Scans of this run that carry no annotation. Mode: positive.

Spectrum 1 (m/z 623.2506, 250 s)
489.196[3]  490.239[3]  491.207[100]  491.318[2]  492.209[6]  501.230[4]  502.233[2]  503.208[6]
504.215[3]  518.231[19]  536.242[2]  547.237[4]  563.228[3]  564.237[36]  565.241[2]  623.250[4]

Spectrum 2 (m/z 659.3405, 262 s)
83.010[23]  111.004[12]  111.041[68]  115.054[2]  157.101[12]  179.083[54]  180.085[2]  239.103[10]
249.088[100]  249.170[2]  249.208[2]  267.098[25]  267.133[9]  267.157[48]  327.157[83]  327.205[4]
349.169[3]  355.151[15]  415.172[8]  595.257[7]  659.335[4]

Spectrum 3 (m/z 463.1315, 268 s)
73.046[16]  149.044[15]  207.032[25]  208.032[2]  223.063[68]  223.136[2]  224.064[4]  265.019[3]
266.998[11]  267.998[2]  281.051[100]  281.133[2]  282.051[6]  297.082[6]  341.018[6]  355.069[25]

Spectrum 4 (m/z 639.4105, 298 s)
479.243[4]  493.258[3]  537.249[4]  547.234[3]  551.264[10]  552.272[100]  553.276[10]  579.259[12]
607.255[17]  621.270[3]

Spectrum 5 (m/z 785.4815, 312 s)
133.085[1]  243.111[1]  299.078[1]  568.257[1]  785.481[100]

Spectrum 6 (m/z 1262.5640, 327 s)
623.286[42]  624.289[39]  639.281[100]  639.414[3]  640.285[98]  641.285[2]  1262.562[20]

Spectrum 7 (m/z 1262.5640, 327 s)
623.286[36]  624.290[39]  639.281[94]  639.416[4]  640.285[100]  640.408[3]  641.288[4]

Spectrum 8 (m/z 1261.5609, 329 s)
552.271[3]  583.890[3]  605.276[9]  621.267[3]  623.287[37]  624.286[4]  639.280[100]  639.418[6]
639.467[3]  640.149[2]  640.286[7]  645.264[11]  646.221[3]  651.305[4]  1158.460[3]

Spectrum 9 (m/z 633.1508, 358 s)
60.044[11]  73.046[7]  74.046[4]  75.042[1]  93.069[2]  163.106[2]  207.033[2]  208.035[5]
209.031[3]  212.112[1]  223.064[1]  224.069[3]  226.060[3]  268.004[1]  268.993[2]  269.995[4]
270.023[2]  270.318[1]  270.996[1]  281.048[1]  282.047[1]  284.161[2]  344.013[1]  357.002[1]
357.067[1]  360.063[1]  417.190[1]  523.269[1]  581.238[1]  629.473[1]  629.568[1]  631.213[1]
633.152[100]

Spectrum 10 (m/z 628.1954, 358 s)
45.015[5]  73.047[100]  73.089[4]  147.065[10]  149.045[7]  207.033[35]  223.064[24]  265.022[3]
267.000[75]  267.081[2]  267.999[3]  281.052[55]  282.052[3]  324.989[4]  339.041[2]  341.019[27]
355.071[29]

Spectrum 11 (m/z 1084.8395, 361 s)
307.227[8]  309.244[3]  333.241[2]  335.259[8]  338.343[10]  515.371[2]  567.442[10]  585.454[100]
585.571[3]  586.459[7]  729.497[2]  922.787[3]  1084.844[23]

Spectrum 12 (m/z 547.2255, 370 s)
121.013[2]  149.043[2]  223.064[100]  224.063[3]  233.140[28]  252.983[4]  253.019[3]  266.998[2]
267.037[8]  281.052[5]  297.081[8]  298.079[3]  307.157[73]  308.158[7]  309.080[6]  323.097[2]
355.069[25]  365.142[5]  371.101[67]  372.102[3]  381.177[52]  382.175[3]  455.197[17]  513.181[3]
529.213[9]

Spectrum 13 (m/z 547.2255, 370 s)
73.045[12]  74.940[2]  90.055[3]  115.093[5]  121.013[2]  177.073[4]  178.998[2]  193.016[26]
194.020[2]  207.032[9]  223.028[2]  223.064[64]  224.068[3]  233.138[15]  251.098[3]  253.020[6]
266.998[9]  267.034[11]  273.182[2]  281.051[22]  307.158[100]  307.242[2]  309.084[8]  323.098[3]
355.070[40]  356.081[3]  365.146[5]  371.101[7]  381.173[4]  383.102[3]  455.186[2]

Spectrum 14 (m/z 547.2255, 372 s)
73.047[5]  149.043[2]  177.077[14]  193.016[10]  195.099[7]  207.033[19]  208.060[3]  223.063[85]
223.238[4]  224.031[4]  233.137[42]  234.135[5]  253.019[26]  254.017[8]  267.000[4]  267.036[39]
281.050[32]  281.242[2]  291.127[3]  307.158[100]  307.208[4]  307.253[2]  308.161[6]  308.199[2]
309.083[25]  310.084[3]  355.070[58]  356.072[9]  356.218[3]  365.143[6]  371.096[9]  381.177[10]
383.102[5]  399.320[4]  439.166[5]

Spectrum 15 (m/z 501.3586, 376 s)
109.024[2]  111.040[3]  148.013[58]  148.076[1]  149.019[7]  159.118[2]  189.050[3]  203.069[2]
413.301[2]  414.306[1]  415.316[3]  439.357[5]  501.365[100]

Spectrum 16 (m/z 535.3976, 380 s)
57.068[29]  57.085[4]  83.084[40]  85.100[36]  97.099[13]  137.132[39]  137.154[4]  177.096[29]
223.129[40]  313.915[6]  394.353[18]  394.394[2]  410.956[11]  506.891[8]  535.400[100]

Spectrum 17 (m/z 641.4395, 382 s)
95.084[7]  103.040[7]  137.059[8]  138.012[6]  138.043[1]  146.101[8]  151.109[3]  200.993[2]
234.036[4]  234.066[1]  238.075[5]  238.097[1]  251.094[12]  251.148[1]  311.252[5]  321.036[2]
329.165[3]  331.186[11]  332.193[3]  361.205[2]  363.244[7]  387.217[14]  387.273[1]  387.326[1]
387.896[2]  433.996[1]  447.306[3]  465.279[5]  543.360[4]  548.365[2]  559.771[1]  560.121[6]
571.365[1]  613.446[2]  623.436[5]  641.438[100]

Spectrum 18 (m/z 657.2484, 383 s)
137.056[1]  446.118[2]  474.154[1]  513.346[1]  579.219[5]  604.466[1]  605.470[1]  607.231[1]
639.237[17]  639.995[1]  640.236[1]  640.370[1]  653.478[1]  653.976[1]  657.249[100]

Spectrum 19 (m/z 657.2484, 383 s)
81.069[6]  137.058[4]  237.159[4]  349.235[6]  441.172[6]  447.218[5]  475.216[4]  492.172[5]
492.209[4]  493.180[17]  504.171[4]  505.179[5]  506.185[5]  510.176[4]  519.196[18]  520.165[12]
520.197[8]  521.212[4]  533.178[4]  537.122[4]  537.210[10]  547.188[10]  552.192[4]  563.223[9]
564.236[4]  569.229[8]  571.237[5]  579.217[100]  580.221[12]  593.275[4]  597.232[4]  598.232[5]
607.212[66]  608.219[4]  621.271[7]  639.237[24]

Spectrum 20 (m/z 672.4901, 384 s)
45.032[7]  60.044[9]  60.058[2]  273.925[1]  306.073[1]  313.272[2]  335.223[21]  335.311[1]
336.221[15]  337.275[3]  337.295[1]  338.283[10]  338.342[1]  338.380[1]  359.257[5]  360.258[6]
449.201[3]  490.302[2]  490.348[1]  531.360[2]  532.368[1]  546.942[1]  558.391[5]  581.273[9]
581.361[1]  583.256[1]  588.389[3]  597.262[4]  611.252[8]  657.659[1]  668.142[1]  668.363[2]
668.431[2]  668.488[3]  669.070[3]  672.489[100]

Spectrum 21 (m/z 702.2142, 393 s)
73.047[64]  73.074[4]  147.065[33]  207.032[45]  207.077[2]  250.966[8]  265.021[20]  266.998[86]
267.085[2]  267.258[8]  281.051[100]  318.030[3]  341.012[23]  341.752[2]  342.020[30]  355.066[21]
365.222[16]  550.105[14]  565.900[2]  573.479[22]

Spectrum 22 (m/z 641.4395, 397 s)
67.053[70]  67.072[13]  91.085[3]  171.102[41]  188.779[35]  227.126[44]  267.117[25]  267.132[10]
317.168[17]  318.392[2]  325.239[49]  327.156[37]  331.188[69]  331.260[5]  386.995[7]  387.209[29]
387.274[4]  405.261[75]  405.364[3]  447.311[45]  543.253[8]  543.367[49]  543.439[3]  581.809[22]
582.752[13]  623.424[34]  624.457[9]  624.814[23]  624.888[2]  641.433[100]

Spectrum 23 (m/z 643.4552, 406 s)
101.068[34]  101.112[2]  127.964[3]  333.908[3]  358.111[5]  378.374[9]  430.383[16]  438.940[7]
453.517[3]  637.477[10]  639.290[2]  643.464[100]

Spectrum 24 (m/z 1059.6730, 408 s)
177.169[5]  177.192[1]  274.257[1]  402.233[1]  414.221[1]  416.036[12]  416.072[2]  422.974[1]
423.719[1]  515.886[2]  527.366[10]  527.440[1]  575.395[1]  661.805[2]  864.173[1]  975.617[6]
1014.025[5]  1015.694[5]  1023.809[1]  1026.247[6]  1059.677[100]

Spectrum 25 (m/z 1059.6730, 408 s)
101.067[7]  102.092[18]  102.113[2]  102.126[2]  254.296[2]  323.235[2]  402.676[1]  419.244[4]
425.827[4]  549.958[1]  615.432[2]  699.176[4]  751.479[4]  752.042[3]  781.446[14]  781.582[5]
803.540[2]  809.475[7]  820.519[3]  975.605[4]  1041.543[2]  1054.138[1]  1057.472[7]  1059.671[100]

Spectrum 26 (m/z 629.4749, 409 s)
271.142[7]  271.175[1]  416.262[1]  568.419[4]  626.533[3]  627.758[1]  629.478[100]

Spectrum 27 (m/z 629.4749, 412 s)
95.087[100]  95.107[25]  147.115[21]  311.258[52]  311.318[6]  317.209[13]  351.143[5]  429.786[13]
437.891[8]

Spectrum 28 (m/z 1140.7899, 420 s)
60.044[25]  101.071[19]  102.091[100]  1140.785[14]

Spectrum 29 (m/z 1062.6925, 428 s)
155.864[9]  330.164[13]  446.262[18]  446.284[7]  462.250[7]  603.132[4]  645.390[24]  695.440[4]
730.414[14]  780.514[4]  784.465[42]  785.473[4]  838.502[11]  839.813[3]  881.565[11]  894.578[19]
895.900[7]  913.125[3]  914.811[8]  920.590[4]  924.599[10]  934.545[13]  934.600[21]  935.242[6]
935.993[3]  936.575[9]  951.794[4]  964.595[6]  965.045[8]  970.620[12]  976.614[3]  1016.645[20]
1044.671[31]  1056.374[5]  1056.995[4]  1062.692[100]

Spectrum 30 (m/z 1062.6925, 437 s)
305.171[9]  463.260[8]  517.236[9]  602.345[10]  715.888[8]  753.477[6]  772.981[7]  780.508[13]
782.444[6]  784.457[8]  812.499[6]  840.526[8]  851.520[9]  852.518[13]  854.548[9]  878.551[11]
894.584[12]  895.577[22]  906.588[20]  912.586[18]  933.594[11]  934.603[24]  935.604[20]  936.584[23]
952.620[9]  964.603[12]  968.268[6]  974.632[15]  976.624[26]  977.537[6]  978.715[10]  992.652[17]
1016.655[66]  1044.443[6]  1044.680[27]  1062.685[100]

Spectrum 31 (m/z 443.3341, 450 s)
163.166[2]  243.830[10]  316.793[2]  440.839[6]  443.339[100]

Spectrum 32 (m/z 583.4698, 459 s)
305.172[75]  305.259[2]  306.176[5]  583.469[100]

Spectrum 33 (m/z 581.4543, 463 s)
81.032[62]  106.071[60]  106.107[4]  116.096[56]  116.121[11]  257.019[10]  303.156[100]  303.226[4]
483.258[36]  486.751[48]

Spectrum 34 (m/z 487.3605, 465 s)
305.159[25]  305.188[6]  305.287[1]  443.295[2]  484.747[5]  484.929[5]  487.364[100]

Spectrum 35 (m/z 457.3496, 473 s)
81.071[58]  457.345[100]

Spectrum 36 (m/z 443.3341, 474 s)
305.185[7]  443.332[100]

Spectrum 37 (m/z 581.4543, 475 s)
186.221[9]  303.155[100]  303.244[3]  303.376[6]

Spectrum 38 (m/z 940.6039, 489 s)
53.977[2]  60.044[9]  246.085[3]  519.375[1]  900.156[2]  924.115[1]  935.132[1]  935.580[1]
940.604[100]

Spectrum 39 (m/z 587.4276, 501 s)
155.056[4]  181.159[30]  229.118[69]  229.192[3]  313.278[38]  313.335[4]  331.186[100]  331.243[3]
356.335[4]  587.431[33]

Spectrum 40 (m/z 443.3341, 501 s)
443.335[100]  443.451[36]

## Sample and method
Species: Thapsia garganica
Preparation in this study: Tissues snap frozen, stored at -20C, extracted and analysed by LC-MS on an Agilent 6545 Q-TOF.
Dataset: Thapsia Chemical Defense
